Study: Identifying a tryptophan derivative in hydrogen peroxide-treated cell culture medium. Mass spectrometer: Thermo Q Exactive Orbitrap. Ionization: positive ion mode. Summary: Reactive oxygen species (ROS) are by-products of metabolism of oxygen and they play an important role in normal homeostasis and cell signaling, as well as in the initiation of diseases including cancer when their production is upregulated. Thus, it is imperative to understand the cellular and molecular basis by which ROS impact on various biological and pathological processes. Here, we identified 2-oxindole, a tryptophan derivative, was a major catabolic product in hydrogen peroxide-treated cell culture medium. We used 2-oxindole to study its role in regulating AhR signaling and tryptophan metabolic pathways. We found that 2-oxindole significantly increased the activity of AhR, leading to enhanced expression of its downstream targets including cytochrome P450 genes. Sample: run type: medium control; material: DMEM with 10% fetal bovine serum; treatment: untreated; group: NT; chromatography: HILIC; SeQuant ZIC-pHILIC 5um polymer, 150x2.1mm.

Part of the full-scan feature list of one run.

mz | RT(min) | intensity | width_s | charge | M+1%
192.059 | 9.47 | 1.3e5 | 21 | - | -
376.142 | 9.47 | 5.8e4 | 10 | - | -
113.071 | 9.47 | 4.3e4 | 82 | - | -
103.033 | 9.47 | 4.1e4 | 19 | - | -
199.086 | 9.47 | 3.8e4 | 7 | - | -
366.115 | 9.50 | 3.6e5 | 13 | 1 | 19
182.127 | 9.50 | 2.7e5 | 5 | - | -
260.196 | 9.50 | 1.1e5 | 20 | - | -
162.089 | 9.50 | 1.0e5 | 16 | - | -
354.160 | 9.50 | 9.6e4 | 13 | - | -
298.047 | 9.50 | 7.8e4 | 11 | - | -
186.076 | 9.50 | 7.2e4 | 17 | - | -
409.175 | 9.50 | 4.0e4 | 11 | - | -
166.064 | 9.50 | 3.8e4 | 14 | - | -
105.074 | 9.50 | 3.7e4 | 44 | - | -
248.125 | 9.52 | 9.4e4 | 13 | - | -
248.026 | 9.52 | 5.6e4 | 13 | - | -
164.981 | 9.52 | 5.4e4 | 29 | - | -
102.092 | 9.52 | 4.4e4 | 50 | - | -
194.117 | 9.52 | 3.7e4 | 36 | - | -
247.128 | 9.54 | 8.6e4 | 15 | - | -
160.133 | 9.54 | 7.9e4 | 15 | - | -
243.108 | 9.54 | 5.6e4 | 19 | - | -
244.078 | 9.56 | 3.2e5 | 16 | 1 | 7
204.086 | 9.56 | 3.1e5 | 14 | - | -
156.077 | 9.56 | 2.5e5 | 15 | - | -
73.077 | 9.56 | 5.8e4 | 5 | - | -
245.125 | 9.58 | 1.1e5 | 16 | - | -
205.083 | 9.58 | 9.2e4 | 12 | - | -
112.087 | 9.58 | 8.2e4 | 55 | - | -
406.188 | 9.58 | 3.5e4 | 31 | - | -
105.043 | 9.58 | 3.5e4 | 68 | - | -
246.123 | 9.61 | 1.1e5 | 12 | - | -
162.149 | 9.61 | 8.9e4 | 16 | - | -
233.063 | 9.61 | 4.0e4 | 15 | - | -
122.007 | 9.61 | 3.4e4 | 18 | - | -
164.067 | 9.63 | 2.6e5 | 58 | - | -
148.097 | 9.63 | 2.2e5 | 16 | - | -
137.984 | 9.63 | 4.9e4 | 23 | - | -
235.912 | 9.63 | 4.7e4 | 51 | - | -
